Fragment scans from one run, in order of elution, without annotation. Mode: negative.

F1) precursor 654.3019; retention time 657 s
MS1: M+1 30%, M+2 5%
(105.0151, 44), (112.9864, 25), (115.0190, 27), (118.9927, 85), (145.0286, 165), (162.9821, 87), (171.0071, 85), (189.0186, 175), (312.2905, 1000), (313.2761, 28), (313.2946, 184), (484.3034, 248), (485.3098, 93), (486.3105, 28)

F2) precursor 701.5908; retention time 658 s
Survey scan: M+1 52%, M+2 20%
(312.2908, 31), (641.5716, 1000), (642.5751, 455), (643.5732, 157)

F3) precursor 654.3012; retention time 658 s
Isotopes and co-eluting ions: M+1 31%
(115.0180, 49), (118.9904, 27), (126.9061, 26), (145.0294, 102), (158.8702, 24), (162.9816, 137), (168.9891, 20), (171.0045, 64), (189.0172, 221), (312.2696, 31), (312.2903, 1000), (313.2932, 196), (484.3055, 314), (485.3089, 109)

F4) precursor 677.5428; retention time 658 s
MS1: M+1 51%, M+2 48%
(126.9053, 1000), (601.4482, 118), (617.4714, 121), (618.4890, 129)

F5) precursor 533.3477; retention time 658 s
(219.0861, 14), (329.2878, 12), (473.3838, 1000), (474.3867, 347), (475.3861, 55), (533.3501, 71)

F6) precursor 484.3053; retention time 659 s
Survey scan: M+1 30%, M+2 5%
(312.2893, 1000), (433.2669, 577)

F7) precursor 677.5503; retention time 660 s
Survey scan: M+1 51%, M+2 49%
(126.9045, 1000), (677.5486, 481)

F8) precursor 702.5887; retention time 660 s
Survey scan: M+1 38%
(312.2919, 11), (641.5721, 1000), (642.3949, 12), (642.5755, 654), (643.5736, 196), (644.5753, 50)

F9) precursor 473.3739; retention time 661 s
(145.0690, 266), (219.0875, 1000), (387.2742, 748), (457.3536, 769)

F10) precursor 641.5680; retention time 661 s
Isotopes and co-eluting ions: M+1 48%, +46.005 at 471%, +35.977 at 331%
(161.1009, 253), (213.0943, 65), (547.3659, 47), (641.5720, 1000)

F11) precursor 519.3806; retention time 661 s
(253.0853, 39), (456.4793, 38), (457.3476, 35), (457.3551, 34), (458.3561, 50), (473.3844, 1000), (474.3878, 432), (475.3825, 66)

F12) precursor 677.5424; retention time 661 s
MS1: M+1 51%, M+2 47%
(126.9041, 1000), (677.5474, 205)

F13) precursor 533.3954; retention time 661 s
(219.0858, 11), (473.3844, 1000), (474.3871, 374), (475.3882, 77)

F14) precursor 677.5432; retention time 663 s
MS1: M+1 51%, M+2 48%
(126.9054, 1000), (617.4882, 189), (677.5424, 287)

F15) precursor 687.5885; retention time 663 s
(329.2870, 25), (626.5734, 32), (641.5715, 1000), (641.6142, 25), (642.5731, 519), (643.5740, 178), (643.7823, 25)

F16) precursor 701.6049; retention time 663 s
(641.5726, 1000), (642.5754, 500), (643.5736, 121)

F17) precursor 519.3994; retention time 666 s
(219.0897, 26), (450.4583, 27), (473.3837, 1000), (474.3881, 359), (475.3803, 60)

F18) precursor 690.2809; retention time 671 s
(126.9053, 69), (284.2587, 142), (330.2826, 63), (629.4805, 68), (641.5715, 113), (642.5745, 1000), (643.5522, 102), (643.5750, 616), (644.5714, 236), (688.5715, 83)

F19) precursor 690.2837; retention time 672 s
(126.9062, 196), (139.0192, 86), (284.2600, 411), (642.5764, 1000), (643.5764, 569), (644.5745, 151)

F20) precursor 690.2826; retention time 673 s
(126.9067, 68), (162.9823, 68), (262.1344, 70), (284.2589, 418), (313.2937, 75), (434.3091, 111), (641.5600, 75), (642.5742, 1000), (643.5778, 248), (644.5680, 141)

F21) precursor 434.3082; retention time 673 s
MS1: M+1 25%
(119.0169, 521), (126.9040, 541), (139.0228, 633), (247.1186, 388), (312.2909, 1000)

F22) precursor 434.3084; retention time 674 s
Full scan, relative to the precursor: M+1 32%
(283.2533, 562), (312.2914, 1000)

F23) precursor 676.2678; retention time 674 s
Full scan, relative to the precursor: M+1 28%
(126.9046, 1000), (617.4771, 725)

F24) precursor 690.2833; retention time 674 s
(139.0221, 143), (284.2607, 339), (313.2990, 72), (641.5738, 151), (642.5731, 1000), (643.5629, 187), (643.5771, 177), (644.5780, 121)

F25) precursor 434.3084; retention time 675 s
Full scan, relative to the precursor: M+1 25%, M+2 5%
(312.2869, 1000)

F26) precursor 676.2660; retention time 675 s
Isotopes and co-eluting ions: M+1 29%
(126.9024, 1000), (419.3206, 594)

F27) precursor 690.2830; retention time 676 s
(284.2581, 546), (285.2610, 141), (312.2921, 82), (550.2314, 102), (641.5741, 119), (642.5753, 1000), (643.5742, 357), (644.5768, 204)

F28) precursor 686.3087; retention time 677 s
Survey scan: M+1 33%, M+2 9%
(357.2812, 34), (641.5693, 1000), (642.5469, 42), (642.5712, 267)

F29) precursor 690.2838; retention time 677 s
(126.9051, 114), (284.2592, 333), (285.2613, 119), (312.2872, 119), (599.2348, 114), (610.0280, 119), (641.5789, 141), (642.5749, 1000), (643.5795, 615), (644.5693, 255), (644.5833, 298)

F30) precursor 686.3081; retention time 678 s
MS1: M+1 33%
(126.9053, 41), (534.3474, 57), (641.5692, 1000), (642.5804, 372)

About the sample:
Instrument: Bruker timsTOF
This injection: run type: blank
Dataset: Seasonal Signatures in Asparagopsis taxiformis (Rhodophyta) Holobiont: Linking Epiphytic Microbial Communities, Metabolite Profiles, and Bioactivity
